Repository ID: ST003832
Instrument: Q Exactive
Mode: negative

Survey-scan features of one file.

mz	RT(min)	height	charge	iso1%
400.826	18.57	6.8e4	-	-
203.987	18.58	3.4e5	-	-
237.933	18.58	3.1e5	-	-
759.767	18.58	3.0e5	-	-
803.074	18.58	2.9e5	-	-
228.942	18.58	2.5e5	-	-
767.754	18.58	2.5e5	-	-
70.313	18.58	1.5e5	-	-
489.854	18.58	1.4e5	-	-
85.752	18.58	1.1e5	-	-
984.680	18.58	1.0e5	-	-
483.875	18.58	9.7e4	-	-
93.861	18.58	9.5e4	-	-
205.974	18.58	9.1e4	-	-
336.891	18.58	9.1e4	-	-
626.814	18.58	5.7e4	-	-
395.897	18.58	5.6e4	-	-
272.947	18.58	5.2e4	-	-
620.816	18.59	2.2e5	-	-
295.035	18.59	1.3e5	-	-
335.055	18.59	1.2e5	-	-
375.900	18.59	4.5e4	-	-
508.836	18.60	4.4e5	-	-
895.375	18.60	3.8e5	-	-
732.431	18.60	2.7e5	-	-
878.717	18.60	1.6e5	-	-
315.903	18.60	1.3e5	-	-
82.087	18.60	1.3e5	-	-
401.076	18.60	1.3e5	-	-
248.895	18.60	1.0e5	-	-
439.864	18.60	7.9e4	-	-
72.535	18.60	6.9e4	-	-
293.177	18.60	6.5e4	-	-
441.104	18.60	6.4e4	-	-
348.055	18.60	5.3e4	-	-
147.963	18.62	2.4e5	-	-
356.905	18.62	1.3e5	-	-
139.002	18.62	1.2e5	-	-
394.853	18.62	9.9e4	-	-
100.959	18.62	8.8e4	-	-
354.893	18.62	7.2e4	-	-
420.865	18.62	6.9e4	-	-
498.820	18.62	6.7e4	-	-
547.327	18.62	6.2e4	-	-
335.064	18.62	5.2e4	-	-
228.897	18.62	4.1e4	-	-
334.914	18.65	2.0e5	-	-
101.989	18.65	1.6e5	-	-
645.295	18.65	5.8e4	-	-
228.923	18.67	4.4e5	-	-
162.954	18.67	3.8e5	-	-
229.022	18.67	2.4e5	-	-
228.916	18.67	1.8e5	-	-
103.414	18.67	1.3e5	-	-
84.991	18.67	1.0e5	-	-
73.978	18.67	1.0e5	-	-
225.969	18.67	1.0e5	-	-
294.775	18.67	8.9e4	-	-
101.012	18.67	8.9e4	-	-
167.015	18.67	8.4e4	-	-
389.872	18.67	6.0e4	-	-
438.867	18.67	5.6e4	-	-
228.948	18.70	1.9e5	-	-
189.007	18.70	1.6e5	-	-
372.894	18.70	1.1e5	-	-
105.936	18.70	9.9e4	-	-
123.902	18.70	9.7e4	-	-
697.109	18.70	8.5e4	-	-
76.200	18.70	7.6e4	-	-
478.858	18.70	7.0e4	-	-
116.035	18.70	6.1e4	-	-
228.970	18.70	6.0e4	-	-
331.001	18.70	4.5e4	-	-
873.720	18.72	1.4e5	-	-
306.923	18.72	7.9e4	-	-
334.870	18.72	7.3e4	-	-
349.391	18.72	5.8e4	-	-
409.868	18.72	5.5e4	-	-
390.924	18.72	5.5e4	-	-
401.089	18.72	4.9e4	-	-
162.968	18.75	2.8e5	-	-
335.065	18.75	6.3e4	-	-
661.451	18.75	5.3e4	-	-
400.826	18.75	4.8e4	-	-
93.035	18.75	4.8e4	-	-
352.895	18.75	4.7e4	-	-
732.430	18.77	1.3e5	-	-
228.917	18.77	1.1e5	-	-
232.925	18.77	7.0e4	-	-
874.051	18.77	6.1e4	-	-
356.886	18.79	7.4e4	-	-
860.721	18.79	6.9e4	-	-
322.889	18.79	5.5e4	-	-
485.854	18.79	4.7e4	-	-
266.930	18.84	1.0e5	-	-
200.958	18.84	8.9e4	-	-
228.839	18.84	7.2e4	-	-
166.950	18.84	5.9e4	-	-
808.065	18.87	8.1e4	-	-
830.054	18.89	1.3e5	-	-
799.732	18.89	1.1e5	-	-
794.734	18.89	9.6e4	-	-
885.701	18.89	8.7e4	-	-
759.413	18.89	7.8e4	-	-
900.699	18.89	6.2e4	-	-
737.421	18.89	5.4e4	-	-
958.680	18.89	5.0e4	-	-
409.856	18.91	4.2e4	-	-
726.752	18.92	2.2e5	-	-
746.748	18.92	1.7e5	1	19
640.783	18.92	1.5e5	1	15
779.736	18.92	1.2e5	-	-
852.717	18.92	1.2e5	-	-
832.717	18.92	1.1e5	-	-
180.959	18.92	7.5e4	-	-
938.681	18.92	6.6e4	-	-
905.698	18.92	5.6e4	-	-
103.028	18.92	4.9e4	-	-
272.884	18.92	4.8e4	-	-
178.904	18.92	4.6e4	-	-
673.772	18.94	1.8e5	1	20
693.767	18.94	1.7e5	1	23
620.788	18.94	1.5e5	-	-
567.804	18.94	1.0e5	1	21
522.807	18.94	4.0e5	1	7
408.856	18.94	3.7e5	-	-
628.774	18.94	3.0e5	1	13
375.870	18.94	2.7e5	1	15
562.801	18.94	2.4e5	-	-
840.708	18.94	2.3e5	1	21
117.929	18.94	2.0e5	-	-
946.674	18.94	1.7e5	-	-
648.770	18.94	1.1e5	1	25
787.723	18.94	1.0e5	-	-
587.800	18.94	6.8e4	-	-
122.963	18.94	5.9e4	-	-
668.766	18.94	5.7e4	-	-
195.906	18.94	5.3e4	-	-
924.684	18.94	5.1e4	-	-
112.988	18.94	5.1e4	-	-
458.833	18.94	4.8e4	-	-
134.986	18.94	4.6e4	-	-
500.825	18.94	4.6e4	-	-
461.838	18.94	4.4e4	-	-
392.882	18.94	4.3e4	-	-
355.874	18.96	3.1e5	1	13
575.790	18.96	6.3e4	-	-
194.906	18.97	3.4e5	-	-
734.739	18.97	2.0e5	-	-
681.759	18.97	1.2e5	1	19
754.738	18.97	1.1e5	-	-
701.754	18.97	1.1e5	-	-
284.899	18.97	8.3e4	-	-
114.934	18.97	8.1e4	-	-
288.896	18.97	7.2e4	-	-
595.786	18.97	7.1e4	1	33
636.761	18.99	6.9e4	1	33
95.986	18.99	5.7e5	-	-
856.681	18.99	1.3e5	-	-
363.861	18.99	1.3e5	1	16
750.715	18.99	1.3e5	-	-
709.740	18.99	8.3e4	-	-
656.757	18.99	7.5e4	1	24
962.647	18.99	6.7e4	-	-
689.746	18.99	6.4e4	1	36
326.910	18.99	5.4e4	-	-
611.763	18.99	5.3e4	-	-
469.825	18.99	5.1e4	-	-
603.773	18.99	4.9e4	1	37
583.777	18.99	4.5e4	-	-
644.748	19.01	1.5e5	1	17
697.732	19.01	6.5e4	1	52
578.775	19.02	1.3e5	1	5
424.830	19.02	1.2e5	1	19
872.655	19.02	9.6e4	-	-
383.857	19.02	7.4e4	-	-
371.848	19.02	6.8e4	1	19
286.917	19.02	6.5e4	-	-
220.945	19.02	6.3e4	-	-
477.812	19.02	5.5e4	-	-
664.744	19.02	5.0e4	-	-
672.731	19.02	4.2e4	1	46
472.809	19.04	2.8e5	1	6
538.781	19.04	1.8e5	1	11
652.735	19.04	5.4e4	1	60
591.764	19.04	4.5e4	-	-
599.751	19.04	4.4e4	1	38
366.845	19.04	5.9e5	1	5
432.817	19.04	5.8e5	1	8
118.958	19.04	2.6e5	-	-
554.757	19.04	1.6e5	1	9
660.722	19.04	1.2e5	1	28
766.690	19.04	8.9e4	-	-
594.749	19.04	8.6e4	-	-
180.933	19.04	8.5e4	-	-
485.799	19.04	5.6e4	1	34
888.628	19.04	5.5e4	-	-
619.749	19.04	5.0e4	1	39
488.783	19.06	1.9e5	-	-
676.698	19.07	1.0e5	1	29
